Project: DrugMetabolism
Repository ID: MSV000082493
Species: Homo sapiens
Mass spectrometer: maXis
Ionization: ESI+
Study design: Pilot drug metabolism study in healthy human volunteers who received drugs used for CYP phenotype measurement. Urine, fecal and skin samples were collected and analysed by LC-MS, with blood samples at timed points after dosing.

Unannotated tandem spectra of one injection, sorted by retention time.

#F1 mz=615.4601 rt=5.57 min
[142.1225, 1]
[173.1221, 2]
[191.1844, 1]
[206.1234, 2]
[209.1120, 1]
[249.1112, 1]
[281.2457, 2]
[299.2551, 3]
[318.2171, 1]
[335.1956, 1]
[335.2221, 2]
[336.1857, 1]
[337.2336, 5]
[338.2345, 2]
[339.2443, 3]
[371.3023, 1]
[430.8216, 1]
[436.3068, 1]
[507.2750, 1]
[557.5237, 1]
[575.7590, 1]
[577.4772, 1]
[599.2523, 1]
[599.4666, 3]
[612.3374, 1]
[613.2836, 1]
[613.4456, 14]
[615.4598, 100]

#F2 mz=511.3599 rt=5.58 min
[134.0853, 5]
[135.1058, 4]
[187.0081, 3]
[207.0181, 4]
[231.0892, 4]
[231.1617, 5]
[241.0524, 3]
[247.1588, 4]
[256.2675, 3]
[259.1898, 3]
[274.2752, 3]
[276.0178, 6]
[282.1818, 3]
[283.2612, 5]
[291.2297, 3]
[293.2098, 3]
[336.0615, 3]
[343.2186, 3]
[348.9888, 3]
[381.3070, 4]
[441.3565, 3]
[475.5435, 3]
[479.3910, 3]
[496.4279, 5]
[508.4709, 3]
[509.3107, 4]
[509.4558, 6]
[511.3621, 100]

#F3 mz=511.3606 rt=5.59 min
[81.0710, 2]
[88.8611, 2]
[115.0775, 2]
[231.1624, 5]
[268.0905, 2]
[284.1480, 2]
[287.9529, 2]
[290.1879, 2]
[320.2320, 2]
[325.1673, 2]
[325.2392, 2]
[337.2706, 2]
[382.3120, 2]
[403.3542, 2]
[443.2224, 2]
[448.1319, 2]
[453.3281, 2]
[459.3830, 2]
[463.1938, 3]
[471.3388, 2]
[474.4033, 3]
[476.4255, 2]
[480.0745, 2]
[491.3532, 2]
[494.3909, 3]
[497.3694, 2]
[509.3032, 6]
[511.3584, 100]

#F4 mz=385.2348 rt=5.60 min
[80.9493, 10]
[118.0899, 11]
[156.1432, 12]
[168.1089, 11]
[229.1918, 7]
[236.9924, 12]
[241.1932, 9]
[286.1342, 8]
[337.2850, 7]
[368.3770, 13]
[373.7963, 10]
[382.2996, 7]
[383.2241, 5]
[383.2976, 22]
[383.3351, 8]
[385.2393, 100]

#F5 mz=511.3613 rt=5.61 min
[97.1022, 2]
[152.1145, 3]
[155.1307, 2]
[180.8728, 3]
[183.1408, 3]
[228.2342, 2]
[243.1236, 2]
[274.2725, 3]
[284.3016, 2]
[293.2106, 2]
[302.9454, 2]
[323.1446, 2]
[341.1976, 2]
[341.3108, 2]
[391.3084, 2]
[453.3352, 2]
[464.3240, 2]
[469.2189, 2]
[471.3262, 7]
[472.3476, 4]
[473.3458, 3]
[477.4216, 2]
[484.1708, 2]
[491.0453, 3]
[509.2474, 3]
[509.3407, 5]
[509.3793, 3]
[511.3607, 100]

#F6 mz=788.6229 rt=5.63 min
[184.0732, 100]
[185.0775, 11]
[381.3075, 4]
[785.6504, 9]
[786.6027, 9]
[788.6160, 35]

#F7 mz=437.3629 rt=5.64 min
[80.9480, 7]
[83.1160, 6]
[123.1196, 9]
[149.0261, 10]
[195.2138, 7]
[213.0081, 8]
[247.1696, 9]
[268.7851, 7]
[280.7941, 11]
[331.1749, 5]
[333.3118, 5]
[373.1835, 7]
[389.3768, 8]
[391.3603, 10]
[392.3536, 10]
[393.2292, 10]
[401.3448, 10]
[403.3711, 5]
[404.3670, 7]
[417.3764, 8]
[421.3665, 7]
[422.4026, 12]
[426.2953, 11]
[435.2497, 10]
[435.2959, 7]
[437.3575, 100]

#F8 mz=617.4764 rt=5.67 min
[267.9412, 4]
[290.9285, 3]
[299.2587, 7]
[331.9563, 3]
[335.2204, 9]
[337.2375, 11]
[338.2418, 3]
[339.2506, 5]
[393.9723, 3]
[540.0019, 8]
[558.0208, 3]
[614.4566, 5]
[615.4617, 98]
[617.4724, 100]

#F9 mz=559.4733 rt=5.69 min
[95.0873, 11]
[96.0875, 10]
[121.1071, 14]
[199.1515, 9]
[217.1585, 10]
[266.2112, 12]
[272.9305, 10]
[278.2326, 11]
[283.1826, 13]
[305.2515, 10]
[321.2769, 12]
[332.1266, 11]
[361.3144, 11]
[391.3261, 10]
[393.2555, 11]
[403.3647, 11]
[415.3118, 9]
[434.3407, 14]
[447.3434, 9]
[449.3657, 10]
[463.2935, 10]
[473.3612, 15]
[493.4450, 11]
[521.3511, 15]
[539.4359, 14]
[541.4562, 22]
[557.4543, 100]
[559.4673, 98]

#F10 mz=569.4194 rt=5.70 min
[125.0967, 5]
[129.0556, 5]
[173.1367, 5]
[179.1416, 7]
[188.1079, 6]
[223.0226, 5]
[236.1743, 5]
[251.2010, 5]
[279.2281, 9]
[281.2454, 9]
[282.2810, 9]
[289.2561, 7]
[295.2318, 7]
[310.3068, 11]
[319.3408, 5]
[331.2596, 5]
[349.2226, 5]
[373.3100, 6]
[515.4226, 5]
[531.4402, 5]
[536.3338, 9]
[550.4437, 6]
[555.4080, 5]
[566.5743, 19]
[567.4041, 8]
[567.4357, 7]
[567.5557, 6]
[569.4180, 100]

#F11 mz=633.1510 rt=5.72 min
[219.2140, 2]
[225.0714, 3]
[252.9601, 2]
[264.0942, 3]
[268.9967, 3]
[299.0853, 5]
[355.0660, 11]
[356.0685, 5]
[357.0720, 16]
[358.0720, 5]
[359.0257, 2]
[372.1010, 4]
[373.0951, 9]
[374.1008, 6]
[431.1497, 2]
[432.0976, 7]
[526.3159, 3]
[554.2194, 3]
[597.4358, 3]
[599.4945, 2]
[615.4449, 4]
[629.4620, 3]
[629.5671, 4]
[630.4832, 2]
[630.5653, 3]
[631.4587, 7]
[631.5668, 2]
[633.1506, 100]

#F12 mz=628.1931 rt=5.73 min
[85.1085, 8]
[167.0520, 8]
[207.0308, 7]
[223.0650, 36]
[266.9977, 19]
[281.0525, 11]
[283.0550, 9]
[285.0083, 11]
[286.9985, 8]
[297.0870, 32]
[299.0697, 12]
[299.2627, 7]
[355.0695, 98]
[356.0781, 29]
[357.0685, 21]
[359.0327, 12]
[371.1026, 100]
[372.1055, 30]
[373.0973, 25]
[373.1887, 11]
[429.0836, 18]
[430.0916, 18]
[439.2618, 8]
[445.1186, 27]
[446.1164, 8]
[447.1148, 7]
[569.3660, 9]
[591.4055, 8]

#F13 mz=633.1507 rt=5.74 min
[129.0871, 5]
[223.0637, 6]
[282.0508, 7]
[297.0818, 6]
[316.9188, 5]
[325.1701, 5]
[331.1027, 10]
[343.1003, 6]
[353.2856, 5]
[360.0367, 5]
[372.1005, 6]
[373.1007, 21]
[375.2351, 5]
[378.3445, 5]
[473.3629, 6]
[492.2580, 6]
[537.4510, 5]
[615.3701, 5]
[615.4631, 9]
[616.4613, 9]
[629.4429, 9]
[629.4769, 8]
[630.4353, 7]
[630.5887, 5]
[631.3676, 6]
[631.4537, 33]
[631.5943, 7]
[633.1476, 100]

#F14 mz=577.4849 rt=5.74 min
[121.1026, 16]
[139.1135, 14]
[147.1162, 8]
[165.1616, 9]
[203.1273, 17]
[204.1311, 10]
[209.1553, 11]
[245.2295, 12]
[279.2343, 26]
[299.1429, 13]
[391.3544, 33]
[417.3755, 10]
[435.3477, 18]
[443.3705, 9]
[449.3692, 11]
[450.3624, 11]
[461.3726, 11]
[462.3604, 9]
[484.3938, 9]
[543.4841, 13]
[557.4517, 31]
[559.4673, 84]
[560.4759, 37]
[574.4513, 24]
[575.3367, 10]
[575.4308, 43]
[575.4687, 47]
[577.4803, 100]

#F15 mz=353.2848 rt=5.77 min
[77.0079, 7]
[97.1039, 5]
[98.9821, 6]
[109.1035, 6]
[113.0789, 6]
[113.0977, 5]
[121.1061, 8]
[189.0513, 6]
[200.0427, 5]
[255.8730, 4]
[279.1263, 7]
[281.2094, 7]
[293.2614, 8]
[294.0982, 4]
[295.2788, 3]
[313.2871, 7]
[331.2842, 7]
[332.3077, 7]
[349.3079, 11]
[349.8766, 5]
[351.0898, 4]
[351.1762, 6]
[353.2851, 100]

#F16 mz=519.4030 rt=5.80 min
[239.1633, 100]
[240.1661, 16]
[303.2303, 21]
[304.2286, 5]
[517.3875, 12]
[519.4027, 88]

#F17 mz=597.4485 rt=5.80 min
[137.1324, 4]
[139.1148, 4]
[185.1156, 6]
[203.1259, 4]
[263.2416, 5]
[279.2303, 15]
[297.2447, 5]
[307.2645, 4]
[319.2245, 4]
[375.3724, 5]
[391.3603, 12]
[392.3641, 8]
[403.3636, 5]
[405.3702, 10]
[406.3646, 4]
[435.3483, 18]
[463.3776, 6]
[523.4568, 4]
[559.4698, 24]
[560.4777, 9]
[561.4810, 4]
[563.3530, 5]
[576.4777, 4]
[577.4839, 32]
[578.4895, 10]
[594.4722, 8]
[595.4338, 88]
[597.4474, 100]

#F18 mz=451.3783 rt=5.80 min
[85.1034, 5]
[123.0849, 4]
[137.0580, 4]
[139.1171, 4]
[177.1276, 4]
[177.1611, 4]
[184.1338, 2]
[191.1470, 2]
[209.0761, 6]
[211.0929, 4]
[251.1218, 4]
[265.1705, 3]
[268.0977, 2]
[270.3224, 6]
[285.2224, 2]
[287.2394, 3]
[291.2386, 4]
[307.1433, 2]
[311.2379, 4]
[341.2387, 3]
[371.3710, 3]
[375.3477, 3]
[389.3503, 3]
[405.3816, 5]
[406.3761, 3]
[431.3186, 2]
[449.3765, 2]
[451.3782, 100]

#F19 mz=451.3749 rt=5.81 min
[93.0703, 4]
[99.9899, 4]
[111.1175, 7]
[131.0703, 6]
[147.1163, 4]
[153.0532, 4]
[181.0843, 5]
[209.0736, 6]
[213.8200, 4]
[226.9441, 4]
[235.0221, 5]
[239.1902, 4]
[279.2273, 4]
[319.2277, 5]
[329.1979, 4]
[386.9950, 4]
[391.3615, 7]
[399.1242, 4]
[406.3773, 6]
[418.3186, 8]
[432.2907, 4]
[433.3806, 4]
[433.4028, 5]
[448.3836, 4]
[449.2031, 6]
[449.2803, 6]
[449.3694, 7]
[451.3755, 100]

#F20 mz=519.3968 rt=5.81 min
[239.1625, 63]
[240.1720, 10]
[241.1632, 3]
[303.2262, 15]
[505.4216, 5]
[517.3887, 100]
[519.3999, 79]

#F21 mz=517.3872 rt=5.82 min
[100.1120, 1]
[150.1353, 2]
[151.1500, 1]
[181.1972, 2]
[187.1033, 2]
[238.1378, 2]
[239.1612, 16]
[240.1667, 4]
[245.8371, 2]
[251.0555, 1]
[276.2037, 1]
[282.9010, 2]
[295.2213, 2]
[303.2297, 4]
[341.0685, 2]
[341.3045, 2]
[376.8176, 2]
[377.2469, 2]
[402.3058, 1]
[410.0449, 2]
[429.2296, 1]
[475.3093, 2]
[485.3305, 1]
[485.4047, 3]
[515.3076, 2]
[515.3837, 2]
[515.4225, 3]
[517.3876, 100]

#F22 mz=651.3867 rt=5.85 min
[151.1178, 10]
[166.0756, 12]
[184.9839, 9]
[203.1410, 8]
[265.0487, 8]
[275.1063, 11]
[297.2400, 11]
[335.1547, 9]
[343.1092, 10]
[356.1451, 8]
[371.1752, 44]
[372.1761, 8]
[373.1915, 15]
[435.3360, 8]
[497.4266, 8]
[564.9186, 8]
[577.4758, 13]
[591.4606, 8]
[602.3463, 9]
[607.3115, 8]
[613.4449, 16]
[635.4090, 10]
[648.4991, 24]
[649.3486, 9]
[649.4026, 25]
[649.4564, 21]
[649.5101, 24]
[651.3890, 100]

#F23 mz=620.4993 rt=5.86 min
[245.9424, 3]
[289.9392, 3]
[311.9396, 3]
[337.2340, 22]
[339.2508, 38]
[351.9597, 4]
[393.9709, 7]
[413.9778, 6]
[415.9717, 3]
[416.9601, 4]
[455.9800, 5]
[475.9931, 5]
[477.9861, 8]
[540.0060, 19]
[541.0003, 4]
[558.0074, 11]
[617.4742, 100]
[618.4819, 66]
[620.4968, 55]

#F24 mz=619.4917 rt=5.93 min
[254.9243, 1]
[269.9391, 2]
[337.2354, 5]
[339.2508, 25]
[340.2576, 5]
[341.2531, 1]
[477.9884, 3]
[540.0016, 5]
[558.0078, 2]
[616.4584, 1]
[617.4753, 32]
[619.4906, 100]

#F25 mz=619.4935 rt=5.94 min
[289.9412, 1]
[304.2328, 1]
[337.2320, 4]
[339.2513, 30]
[340.2565, 7]
[341.2624, 1]
[475.9923, 2]
[540.0063, 4]
[616.4696, 3]
[617.4010, 1]
[617.4758, 23]
[619.4911, 100]

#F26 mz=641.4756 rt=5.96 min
[189.0237, 3]
[224.0551, 3]
[226.9573, 4]
[263.0764, 4]
[285.2816, 6]
[313.3255, 4]
[325.2134, 12]
[344.2346, 3]
[357.1983, 4]
[359.2188, 12]
[361.2318, 71]
[362.2380, 15]
[363.2438, 6]
[364.0040, 4]
[451.2883, 4]
[469.0868, 4]
[474.4758, 3]
[475.3857, 4]
[485.3410, 3]
[541.4647, 3]
[545.4791, 4]
[556.7888, 3]
[593.4703, 3]
[603.5496, 5]
[638.4490, 4]
[639.3929, 5]
[639.4544, 17]
[641.4688, 100]

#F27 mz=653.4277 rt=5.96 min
[137.1198, 4]
[175.1559, 5]
[184.8924, 5]
[185.1213, 6]
[189.0077, 7]
[229.0392, 7]
[236.2436, 7]
[279.2389, 12]
[281.2552, 10]
[297.2294, 4]
[301.0623, 5]
[333.1418, 4]
[371.1743, 9]
[373.1839, 20]
[375.1874, 8]
[389.1852, 10]
[391.1990, 100]
[392.1431, 4]
[392.2043, 41]
[393.1978, 37]
[395.1833, 5]
[400.2653, 4]
[487.3914, 5]
[617.4475, 10]
[619.4289, 8]
[650.4324, 6]
[651.4064, 6]
[653.4293, 27]

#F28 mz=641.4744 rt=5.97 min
[90.9783, 3]
[174.0329, 4]
[184.8881, 3]
[195.0742, 6]
[196.9000, 3]
[208.0827, 3]
[293.2054, 4]
[311.3078, 3]
[323.1841, 3]
[338.2691, 3]
[340.1958, 3]
[359.2127, 11]
[361.2309, 49]
[361.2833, 3]
[362.2341, 10]
[363.2358, 3]
[365.3311, 3]
[404.3594, 4]
[534.3554, 4]
[548.8179, 3]
[599.2881, 3]
[604.5462, 3]
[625.4135, 3]
[636.5051, 3]
[638.5654, 4]
[639.4097, 6]
[639.4567, 14]
[641.4725, 100]

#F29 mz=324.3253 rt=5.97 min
[221.0917, 3]
[261.9013, 4]
[268.0520, 4]
[280.0866, 3]
[296.0816, 6]
[301.0949, 5]
[311.0667, 5]
[311.0974, 4]
[322.1663, 3]
[324.3277, 100]

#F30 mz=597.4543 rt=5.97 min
[97.1038, 9]
[121.1029, 5]
[133.0795, 5]
[139.1138, 5]
[155.1124, 9]
[185.1173, 7]
[221.2239, 5]
[245.2259, 7]
[263.2285, 7]
[279.2319, 11]
[281.2508, 19]
[282.2399, 5]
[288.2080, 5]
[297.2387, 6]
[299.2571, 15]
[405.3746, 5]
[559.4731, 10]
[561.4844, 14]
[562.4955, 11]
[577.4823, 7]
[579.5004, 32]
[580.4830, 7]
[580.5115, 9]
[581.5103, 6]
[594.4964, 6]
[595.3849, 7]
[595.4318, 9]
[597.4521, 100]

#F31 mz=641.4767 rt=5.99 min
[165.9715, 3]
[167.1085, 5]
[178.0585, 5]
[253.0101, 7]
[257.1059, 4]
[325.2075, 6]
[330.1640, 4]
[335.1383, 5]
[341.2543, 4]
[358.7108, 4]
[361.2337, 68]
[362.2298, 8]
[363.2349, 8]
[413.2605, 4]
[457.3835, 5]
[477.3918, 4]
[532.3192, 4]
[571.0358, 4]
[574.5583, 4]
[581.3159, 5]
[601.4164, 6]
[602.4224, 6]
[603.0203, 4]
[610.3572, 4]
[616.3253, 4]
[639.3063, 4]
[639.4805, 11]
[641.4736, 100]

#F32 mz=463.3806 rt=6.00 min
[120.0812, 7]
[125.1340, 14]
[135.0823, 6]
[139.0782, 14]
[151.0801, 6]
[156.9610, 6]
[167.0732, 6]
[170.9987, 9]
[176.9991, 8]
[178.0955, 11]
[235.1732, 7]
[264.1671, 5]
[297.0810, 5]
[301.0800, 8]
[319.2975, 6]
[341.1711, 7]
[347.3295, 11]
[348.3328, 9]
[349.1655, 9]
[355.3035, 6]
[364.1136, 8]
[375.3754, 11]
[404.2115, 6]
[407.0735, 6]
[445.3664, 39]
[446.3113, 8]
[446.3683, 7]
[463.3813, 100]

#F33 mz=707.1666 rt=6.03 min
[164.0921, 2]
[215.1447, 2]
[216.1548, 2]
[223.0648, 11]
[245.2338, 3]
[330.1662, 2]
[355.0689, 5]
[356.0645, 6]
[357.0261, 2]
[357.0826, 4]
[372.1072, 5]
[373.0984, 2]
[374.0959, 3]
[430.0765, 4]
[448.1077, 2]
[506.1348, 2]
[539.4167, 2]
[577.2710, 2]
[579.4523, 2]
[621.4711, 2]
[626.4017, 2]
[633.4026, 2]
[646.4327, 3]
[703.5018, 3]
[704.5966, 2]
[705.1722, 2]
[705.4911, 2]
[707.1701, 100]

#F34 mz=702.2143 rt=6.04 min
[207.0328, 10]
[223.0685, 31]
[225.0459, 13]
[239.0901, 10]
[263.2556, 11]
[266.9966, 16]
[281.0523, 24]
[282.0503, 10]
[286.0025, 11]
[297.0924, 10]
[299.0601, 27]
[301.0758, 9]
[341.0228, 13]
[355.0695, 93]
[356.0727, 26]
[357.0775, 20]
[359.0328, 16]
[360.0277, 33]
[371.1011, 100]
[372.1115, 14]
[373.0990, 16]
[429.0882, 49]
[430.0912, 17]
[431.0874, 9]
[445.1292, 30]
[446.1214, 14]
[663.4663, 14]
[664.4611, 10]

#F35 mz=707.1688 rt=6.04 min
[196.1478, 2]
[223.0653, 2]
[224.0678, 2]
[225.0649, 2]
[282.0520, 3]
[283.0494, 2]
[285.0047, 4]
[286.0116, 3]
[288.1335, 2]
[297.0819, 2]
[298.0856, 3]
[300.1137, 2]
[329.8702, 2]
[355.0681, 2]
[356.0717, 4]
[357.0711, 4]
[361.0335, 2]
[371.1074, 6]
[372.1018, 4]
[373.1075, 3]
[393.1552, 2]
[431.0837, 3]
[446.1072, 2]
[447.1286, 4]
[624.2991, 2]
[644.4285, 2]
[667.4894, 3]
[707.1688, 100]

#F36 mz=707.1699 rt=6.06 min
[223.0643, 4]
[224.0624, 2]
[225.0593, 4]
[286.0068, 2]
[301.0812, 2]
[355.0711, 5]
[356.0654, 2]
[357.0716, 3]
[361.0354, 2]
[371.0987, 5]
[372.0984, 3]
[373.1041, 7]
[374.1002, 3]
[385.0350, 2]
[431.1018, 3]
[446.1096, 4]
[447.1143, 2]
[580.4563, 2]
[605.4895, 2]
[619.4899, 3]
[641.4785, 2]
[646.4188, 2]
[646.9528, 2]
[647.4608, 2]
[675.3618, 2]
[693.1239, 2]
[703.7866, 2]
[707.1669, 100]

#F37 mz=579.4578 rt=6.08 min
[123.0855, 10]
[249.1839, 10]
[265.2156, 18]
[293.2523, 10]
[305.1802, 10]
[307.2725, 11]
[321.2776, 18]
[404.3596, 10]
[405.3068, 13]
[405.3694, 36]
[419.3861, 18]
[449.3652, 20]
[462.3586, 11]
[463.3819, 11]
[523.4453, 18]
[525.4567, 11]
[527.4825, 19]
[541.4634, 11]
[543.4791, 13]
[545.5038, 12]
[559.4704, 100]
[560.4722, 43]
[561.4825, 56]
[562.4888, 17]
[576.4706, 17]
[577.4414, 18]
[577.4783, 20]
[579.4601, 64]

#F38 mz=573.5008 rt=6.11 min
[119.0885, 8]
[126.0284, 8]
[150.1376, 7]
[247.1968, 8]
[326.3062, 6]
[329.2527, 7]
[343.7787, 9]
[347.2467, 9]
[356.2642, 7]
[371.2284, 7]
[379.2838, 8]
[406.2608, 7]
[435.3442, 14]
[437.4398, 8]
[444.3618, 6]
[451.3358, 7]
[461.3618, 13]
[531.4410, 7]
[541.4593, 12]
[542.4637, 11]
[557.4529, 10]
[559.4158, 8]
[559.4771, 34]
[560.3362, 6]
[571.2552, 7]
[571.3668, 12]
[571.4398, 7]
[573.4933, 100]

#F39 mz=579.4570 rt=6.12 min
[85.1029, 6]
[148.1056, 3]
[179.1393, 5]
[179.1839, 4]
[207.2102, 4]
[245.2275, 4]
[279.2347, 9]
[403.3575, 4]
[405.3713, 7]
[417.3647, 7]
[419.3878, 5]
[435.3396, 6]
[436.3672, 4]
[444.3531, 3]
[449.3603, 8]
[477.3945, 4]
[495.4594, 4]
[513.4552, 5]
[527.4764, 4]
[541.4633, 10]
[543.4864, 7]
[559.4683, 34]
[560.4762, 14]
[561.4846, 9]
[576.4685, 7]
[577.3944, 4]
[577.4697, 5]
[579.4596, 100]

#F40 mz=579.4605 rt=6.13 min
[162.0675, 7]
[163.0887, 6]
[173.1189, 6]
[189.1659, 6]
[228.9511, 6]
[251.1621, 5]
[281.2411, 6]
[319.2563, 6]
[323.8816, 5]
[327.3051, 6]
[362.3198, 6]
[367.3574, 5]
[397.1989, 5]
[405.3790, 14]
[417.3837, 7]
[419.3923, 5]
[523.4449, 5]
[543.4694, 6]
[544.4800, 5]
[545.4974, 5]
[557.3217, 5]
[559.4729, 25]
[560.4788, 11]
[561.4823, 15]
[562.4835, 5]
[576.4586, 6]
[577.4734, 12]
[579.4623, 100]

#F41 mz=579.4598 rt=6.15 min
[96.0923, 7]
[155.1080, 20]
[173.1362, 7]
[178.0982, 7]
[245.2312, 14]
[267.2227, 8]
[279.2312, 23]
[281.2473, 12]
[283.2631, 7]
[375.3253, 9]
[380.1968, 8]
[392.3564, 8]
[405.3727, 18]
[447.3495, 13]
[525.4713, 9]
[527.4839, 7]
[541.4724, 17]
[543.4742, 25]
[545.4813, 20]
[559.4123, 10]
[559.4756, 59]
[560.4702, 14]
[561.4977, 30]
[562.4939, 8]
[576.4506, 9]
[577.4249, 9]
[577.4797, 20]
[579.4568, 100]

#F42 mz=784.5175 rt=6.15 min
[161.0934, 5]
[184.0731, 100]
[219.1034, 5]
[219.1751, 83]
[220.1778, 15]
[247.1646, 6]
[260.1646, 5]
[323.1450, 5]
[347.1888, 4]
[372.2463, 5]
[411.2079, 4]
[441.2482, 4]
[502.3708, 4]
[520.9563, 5]
[523.4619, 4]
[529.8954, 4]
[559.5146, 4]
[591.8524, 4]
[595.4042, 4]
[610.4985, 4]
[615.4573, 7]
[617.2134, 4]
[618.4747, 4]
[619.4982, 13]
[621.4756, 5]
[747.3681, 4]
[768.5381, 4]
[781.1909, 4]

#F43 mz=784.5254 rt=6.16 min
[125.0039, 6]
[184.0746, 82]
[184.1023, 5]
[185.0807, 12]
[203.1457, 6]
[219.1509, 7]
[219.1750, 100]
[220.1755, 27]
[267.0858, 4]
[315.1931, 4]
[319.2484, 4]
[324.1519, 5]
[332.1547, 4]
[361.2385, 5]
[465.3783, 4]
[471.4124, 5]
[473.3623, 5]
[550.3320, 4]
[574.3766, 5]
[617.4584, 7]
[618.4716, 6]
[619.4902, 7]
[620.4977, 4]
[635.2711, 4]
[641.6198, 4]
[646.4360, 5]
[723.3036, 4]
[782.5752, 4]

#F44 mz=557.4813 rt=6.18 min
[121.1046, 10]
[127.1100, 12]
[129.0930, 10]
[149.1359, 18]
[163.1476, 12]
[169.1918, 10]
[171.1360, 11]
[183.2087, 12]
[187.0456, 11]
[197.2361, 11]
[199.1699, 11]
[206.0276, 11]
[210.2278, 11]
[255.2429, 15]
[264.2354, 10]
[269.2478, 12]
[277.2131, 10]
[281.2486, 11]
[401.4198, 21]
[419.4394, 36]
[421.3294, 10]
[432.3504, 11]
[437.4391, 100]
[438.4314, 28]
[508.9419, 16]
[515.5848, 14]
[533.8591, 11]
[539.4705, 18]

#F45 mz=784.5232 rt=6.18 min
[141.0445, 9]
[184.0747, 100]
[185.0709, 6]
[203.1459, 15]
[219.1319, 8]
[219.1750, 61]
[235.1606, 8]
[339.2509, 15]
[340.2507, 6]
[342.7884, 6]
[376.6942, 6]
[390.2648, 6]
[406.7234, 6]
[507.3470, 8]
[511.0875, 8]
[560.1071, 6]
[615.4684, 7]
[617.4710, 11]
[619.5013, 6]
[621.5115, 7]
[628.8615, 6]
[704.7660, 6]
[719.5017, 6]
[780.5901, 6]
[781.1822, 7]
[781.6418, 8]
[782.1898, 8]
[784.5118, 13]

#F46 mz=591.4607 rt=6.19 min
[80.9501, 17]
[123.0505, 19]
[134.9744, 20]
[242.8595, 22]
[251.2343, 20]
[254.8190, 16]
[276.1921, 19]
[277.2263, 28]
[282.2467, 15]
[308.2829, 27]
[309.3248, 34]
[310.3095, 40]
[315.1905, 17]
[327.3394, 30]
[328.3465, 15]
[337.2359, 65]
[338.2477, 21]
[339.2519, 28]
[355.3761, 16]
[449.3966, 21]
[550.3828, 19]
[558.4467, 16]
[577.4815, 16]
[588.3661, 19]
[588.5465, 51]
[589.4678, 47]
[589.5420, 18]
[591.4691, 100]

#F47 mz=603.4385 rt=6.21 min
[133.0871, 7]
[159.0356, 9]
[209.0445, 8]
[212.2279, 9]
[216.9866, 8]
[219.1151, 7]
[228.9975, 11]
[267.1389, 17]
[282.1057, 8]
[299.2608, 9]
[300.2690, 10]
[321.2400, 11]
[324.2056, 35]
[390.2826, 7]
[401.2011, 8]
[416.2277, 9]
[451.2763, 7]
[463.3593, 9]
[468.7412, 9]
[516.9568, 8]
[583.2941, 8]
[589.3995, 7]
[599.9059, 7]
[600.3505, 7]
[600.4692, 29]
[601.4133, 28]
[601.4810, 100]
[603.4376, 82]

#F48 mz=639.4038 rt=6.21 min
[82.9469, 8]
[97.1036, 7]
[222.0846, 7]
[253.0675, 7]
[282.8219, 13]
[293.2451, 8]
[295.1800, 7]
[310.3098, 7]
[323.1900, 6]
[324.1506, 6]
[324.1981, 12]
[337.1489, 7]
[361.2310, 18]
[430.6787, 6]
[471.1837, 6]
[561.3267, 8]
[561.4885, 6]
[569.4304, 7]
[599.4147, 7]
[601.4227, 15]
[601.4651, 15]
[603.3796, 14]
[603.4341, 100]
[604.4319, 37]
[615.3843, 7]
[636.4647, 7]
[637.4485, 16]
[637.4944, 7]

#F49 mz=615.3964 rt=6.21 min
[171.9317, 15]
[181.1179, 20]
[185.0067, 14]
[185.1331, 16]
[209.0090, 21]
[231.9939, 17]
[245.0505, 15]
[256.8221, 16]
[264.8582, 17]
[279.2312, 58]
[317.2139, 19]
[335.1499, 15]
[337.1653, 100]
[337.2379, 57]
[339.1663, 30]
[339.2479, 23]
[340.1819, 18]
[341.2056, 28]
[396.2368, 15]
[397.2188, 20]
[486.3008, 20]
[524.3098, 17]
[545.2906, 15]
[579.0019, 19]
[613.3373, 26]
[613.3985, 28]
[613.4858, 80]
[615.3947, 28]

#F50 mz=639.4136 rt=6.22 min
[80.9504, 9]
[141.0911, 4]
[143.0889, 4]
[148.0858, 4]
[267.1417, 6]
[306.8226, 4]
[324.2066, 19]
[325.1607, 3]
[359.2125, 4]
[361.2325, 10]
[424.7476, 4]
[448.8019, 4]
[471.7513, 3]
[497.3851, 3]
[548.3682, 3]
[581.4465, 11]
[601.4213, 14]
[603.4382, 100]
[604.4428, 36]
[605.4369, 3]
[606.4425, 4]
[621.4268, 3]
[637.2713, 4]
[637.3848, 5]
[637.4414, 14]
[637.5363, 6]

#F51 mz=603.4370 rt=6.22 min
[107.9490, 7]
[151.0404, 7]
[158.0326, 8]
[174.0537, 7]
[181.9894, 8]
[194.9970, 7]
[216.1273, 9]
[225.8629, 7]
[237.0211, 9]
[264.8509, 11]
[267.1360, 9]
[323.1977, 7]
[324.2057, 38]
[365.3206, 8]
[412.7704, 11]
[419.3970, 8]
[447.3528, 9]
[454.8104, 7]
[457.3483, 9]
[466.2860, 7]
[472.3472, 8]
[517.3252, 7]
[557.4919, 10]
[583.4949, 9]
[600.4633, 16]
[601.4183, 28]
[601.4763, 75]
[603.4387, 100]
